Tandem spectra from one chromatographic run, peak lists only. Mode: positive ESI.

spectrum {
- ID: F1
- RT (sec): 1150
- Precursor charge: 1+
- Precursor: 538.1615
• 147.065 — 35
• 149.045 — 42
• 149.062 — 9
• 150.043 — 7
• 151.041 — 12
• 221.084 — 14
• 223.065 — 11
• 281.051 — 86
• 282.051 — 37
• 283.048 — 100
• 299.061 — 30
• 300.061 — 15
• 301.058 — 39
• 326.964 — 7
• 328.962 — 19
• 341.017 — 8
• 343.015 — 20
• 346.973 — 12
• 361.025 — 8
• 415.036 — 9
• 416.036 — 11
• 417.034 — 69
}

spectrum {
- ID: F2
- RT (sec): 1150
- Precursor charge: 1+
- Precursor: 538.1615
• 281.003 — 9
• 282.019 — 5
• 283.000 — 12
• 505.109 — 42
• 520.274 — 7
• 521.131 — 100
}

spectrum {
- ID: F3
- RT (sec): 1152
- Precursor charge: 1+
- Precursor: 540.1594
• 147.065 — 28
• 149.044 — 33
• 149.062 — 21
• 151.041 — 22
• 223.079 — 11
• 281.051 — 27
• 282.051 — 29
• 283.048 — 100
• 284.048 — 35
• 285.045 — 41
• 299.061 — 9
• 300.061 — 9
• 301.058 — 37
• 302.060 — 13
• 303.056 — 18
• 328.963 — 12
• 330.960 — 10
• 343.014 — 14
• 345.013 — 13
• 417.034 — 19
• 418.034 — 16
• 419.032 — 54
}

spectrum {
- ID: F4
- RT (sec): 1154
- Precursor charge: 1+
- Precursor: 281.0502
• 83.113 — 9
• 97.085 — 12
• 99.129 — 6
• 109.099 — 31
• 137.069 — 9
• 139.109 — 12
• 149.105 — 8
• 161.114 — 7
• 163.210 — 18
• 179.187 — 4
• 193.141 — 12
• 222.168 — 7
• 225.191 — 22
• 226.193 — 7
• 245.163 — 24
• 263.158 — 100
• 266.948 — 6
}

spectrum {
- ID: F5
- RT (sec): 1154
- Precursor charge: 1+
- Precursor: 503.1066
• 147.065 — 55
• 149.044 — 66
• 167.055 — 4
• 221.084 — 27
• 239.094 — 5
• 281.050 — 100
• 299.061 — 37
• 326.965 — 39
• 341.017 — 27
• 344.976 — 23
• 359.027 — 9
• 415.036 — 44
}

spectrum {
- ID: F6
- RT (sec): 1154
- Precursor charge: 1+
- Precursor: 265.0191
• 107.064 — 18
• 109.082 — 23
• 123.104 — 5
• 195.166 — 17
• 221.042 — 17
• 223.275 — 9
• 247.190 — 100
• 255.010 — 5
}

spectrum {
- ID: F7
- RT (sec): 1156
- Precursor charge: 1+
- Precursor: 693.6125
• 116.070 — 6
• 184.073 — 14
• 185.077 — 2
• 237.221 — 2
• 352.284 — 30
• 353.287 — 2
• 366.300 — 3
• 370.295 — 2
• 380.315 — 3
• 411.357 — 7
• 693.613 — 100
}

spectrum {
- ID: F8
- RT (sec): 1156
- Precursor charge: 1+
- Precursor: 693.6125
• 184.020 — 18
• 352.286 — 100
• 353.295 — 9
• 366.330 — 13
• 370.275 — 7
• 380.339 — 12
• 411.366 — 23
• 634.697 — 6
• 674.690 — 4
• 675.668 — 11
}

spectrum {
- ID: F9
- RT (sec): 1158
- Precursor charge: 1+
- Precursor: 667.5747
• 250.151 — 6
• 324.324 — 10
• 352.317 — 6
• 384.367 — 9
• 386.353 — 11
• 401.365 — 12
• 403.408 — 11
• 631.625 — 10
• 632.596 — 13
• 648.809 — 18
• 649.648 — 100
• 650.587 — 65
}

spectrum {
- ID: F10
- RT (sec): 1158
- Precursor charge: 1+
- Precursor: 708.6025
• 377.347 — 9
• 395.311 — 5
• 470.439 — 4
• 471.440 — 5
• 552.633 — 5
• 553.598 — 10
• 672.708 — 8
• 689.688 — 16
• 690.720 — 100
}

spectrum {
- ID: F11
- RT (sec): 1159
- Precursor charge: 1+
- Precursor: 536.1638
• 147.065 — 22
• 149.045 — 28
• 221.084 — 11
• 223.063 — 9
• 263.256 — 5
• 281.050 — 100
• 299.061 — 39
• 326.965 — 14
• 341.017 — 16
• 344.976 — 8
• 359.027 — 6
• 415.036 — 40
}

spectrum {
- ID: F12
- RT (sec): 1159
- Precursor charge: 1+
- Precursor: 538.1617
• 147.065 — 40
• 149.044 — 48
• 149.062 — 11
• 151.041 — 13
• 221.084 — 15
• 223.067 — 11
• 281.050 — 90
• 282.051 — 41
• 283.048 — 100
• 299.061 — 31
• 300.062 — 15
• 301.058 — 38
• 326.966 — 7
• 327.965 — 7
• 328.962 — 20
• 341.018 — 8
• 343.015 — 20
• 346.973 — 11
• 361.026 — 8
• 415.034 — 9
• 416.036 — 12
• 417.034 — 74
}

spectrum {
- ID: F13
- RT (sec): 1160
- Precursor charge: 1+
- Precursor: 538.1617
• 281.012 — 8
• 282.012 — 4
• 282.981 — 11
• 505.078 — 40
• 521.107 — 100
}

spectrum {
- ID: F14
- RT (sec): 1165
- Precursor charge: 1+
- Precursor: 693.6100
• 184.079 — 7
• 350.365 — 100
• 351.366 — 18
• 352.368 — 36
• 353.365 — 7
• 366.380 — 37
• 367.400 — 9
• 368.381 — 7
• 380.408 — 33
• 381.411 — 8
• 409.450 — 21
• 410.449 — 6
• 411.442 — 8
• 425.493 — 9
• 439.496 — 7
• 634.713 — 10
• 676.809 — 16
}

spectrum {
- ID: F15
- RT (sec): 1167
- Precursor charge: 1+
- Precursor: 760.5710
• 184.073 — 100
• 185.077 — 25
• 186.077 — 9
• 498.378 — 12
}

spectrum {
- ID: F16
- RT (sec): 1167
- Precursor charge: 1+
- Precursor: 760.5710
• 183.978 — 100
• 184.979 — 27
• 185.973 — 10
• 478.354 — 7
• 480.362 — 35
• 482.455 — 6
• 496.372 — 14
• 498.386 — 90
• 499.334 — 9
• 500.487 — 15
• 536.378 — 6
• 635.653 — 5
• 702.697 — 7
• 742.737 — 41
}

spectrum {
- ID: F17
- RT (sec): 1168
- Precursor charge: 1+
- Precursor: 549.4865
• 135.119 — 5
• 219.121 — 6
• 237.164 — 22
• 239.199 — 14
• 293.268 — 6
• 299.268 — 6
• 341.229 — 9
• 357.219 — 8
• 413.313 — 16
• 425.311 — 17
• 465.347 — 5
• 475.473 — 7
• 481.314 — 100
• 493.342 — 7
• 513.447 — 4
• 530.565 — 11
• 531.518 — 67
• 532.465 — 5
}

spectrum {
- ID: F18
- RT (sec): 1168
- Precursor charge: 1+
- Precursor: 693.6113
• 116.070 — 4
• 152.056 — 1
• 184.073 — 18
• 185.077 — 2
• 350.268 — 20
• 351.271 — 1
• 352.284 — 2
• 366.300 — 3
• 368.279 — 1
• 380.315 — 4
• 409.342 — 5
• 439.390 — 1
• 693.613 — 100
}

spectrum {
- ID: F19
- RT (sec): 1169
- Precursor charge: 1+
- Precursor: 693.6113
• 184.053 — 28
• 350.293 — 100
• 351.327 — 11
• 352.329 — 14
• 366.345 — 19
• 368.313 — 5
• 380.349 — 24
• 409.370 — 24
• 439.472 — 6
• 538.574 — 10
• 552.592 — 4
• 634.603 — 9
• 674.712 — 7
• 675.687 — 14
}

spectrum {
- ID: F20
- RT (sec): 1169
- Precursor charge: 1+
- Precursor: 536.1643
• 147.065 — 23
• 149.045 — 28
• 221.084 — 12
• 223.063 — 8
• 281.050 — 100
• 299.061 — 37
• 326.965 — 14
• 341.017 — 16
• 344.976 — 9
• 359.028 — 6
• 415.036 — 39
}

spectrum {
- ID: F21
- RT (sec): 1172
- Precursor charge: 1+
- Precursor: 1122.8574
• 558.462 — 6
• 651.780 — 6
• 669.701 — 25
• 687.674 — 49
• 701.830 — 6
• 719.685 — 100
• 733.680 — 10
• 751.655 — 60
• 752.392 — 5
• 783.692 — 43
• 1078.147 — 4
• 1087.002 — 4
• 1104.911 — 35
}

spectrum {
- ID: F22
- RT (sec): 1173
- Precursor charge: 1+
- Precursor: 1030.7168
• 336.120 — 21
• 354.154 — 4
• 468.195 — 100
• 486.183 — 32
• 738.654 — 10
• 770.553 — 9
• 892.679 — 11
• 894.652 — 9
• 898.816 — 21
• 1012.769 — 28
}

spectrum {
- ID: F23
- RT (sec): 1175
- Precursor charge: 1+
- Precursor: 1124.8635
• 670.130 — 8
• 670.821 — 7
• 671.654 — 7
• 687.677 — 8
• 688.738 — 10
• 689.751 — 10
• 719.712 — 10
• 720.805 — 25
• 721.719 — 28
• 751.831 — 11
• 752.782 — 22
• 753.775 — 29
• 784.688 — 7
• 785.677 — 17
• 852.079 — 5
• 962.743 — 5
• 1064.989 — 5
• 1089.001 — 34
• 1092.982 — 9
• 1106.885 — 42
• 1107.819 — 6
• 1124.856 — 100
}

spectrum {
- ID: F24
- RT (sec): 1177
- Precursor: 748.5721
• 184.073 — 100
• 185.077 — 25
• 186.077 — 10
• 706.652 — 6
}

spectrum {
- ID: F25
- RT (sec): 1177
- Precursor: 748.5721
• 184.004 — 100
• 184.989 — 29
• 185.968 — 12
• 468.440 — 4
• 480.390 — 5
• 486.464 — 15
• 498.336 — 12
• 568.550 — 5
• 586.495 — 6
• 593.563 — 14
• 688.755 — 8
• 705.786 — 5
• 706.725 — 36
• 712.698 — 5
• 729.688 — 9
• 730.700 — 53
}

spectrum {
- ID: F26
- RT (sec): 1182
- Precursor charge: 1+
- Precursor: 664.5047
• 136.062 — 100
• 137.065 — 26
• 664.505 — 52
}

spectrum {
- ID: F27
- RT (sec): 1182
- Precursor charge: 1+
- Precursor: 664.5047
• 136.009 — 100
• 136.990 — 42
• 282.248 — 4
• 509.562 — 7
• 591.481 — 11
• 608.542 — 7
• 628.597 — 11
• 645.805 — 12
• 646.645 — 79
}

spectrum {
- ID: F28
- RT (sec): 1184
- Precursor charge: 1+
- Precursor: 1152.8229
• 625.537 — 6
• 643.401 — 56
• 661.430 — 100
• 1134.882 — 22
}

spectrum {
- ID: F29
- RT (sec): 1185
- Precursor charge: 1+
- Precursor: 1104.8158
• 1104.163 — 27
• 1104.932 — 100
}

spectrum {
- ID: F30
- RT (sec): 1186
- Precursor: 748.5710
• 184.073 — 100
• 185.077 — 23
• 186.077 — 9
• 498.378 — 7
}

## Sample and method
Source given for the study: soil microbial community
Acquired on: LTQ Orbitrap Velos Pro
Study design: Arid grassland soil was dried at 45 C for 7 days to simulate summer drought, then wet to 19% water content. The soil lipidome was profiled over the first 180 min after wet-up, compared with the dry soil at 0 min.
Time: 10 min after wet-up
Method: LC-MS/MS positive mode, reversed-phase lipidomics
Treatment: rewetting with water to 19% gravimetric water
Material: arid grassland soil
Data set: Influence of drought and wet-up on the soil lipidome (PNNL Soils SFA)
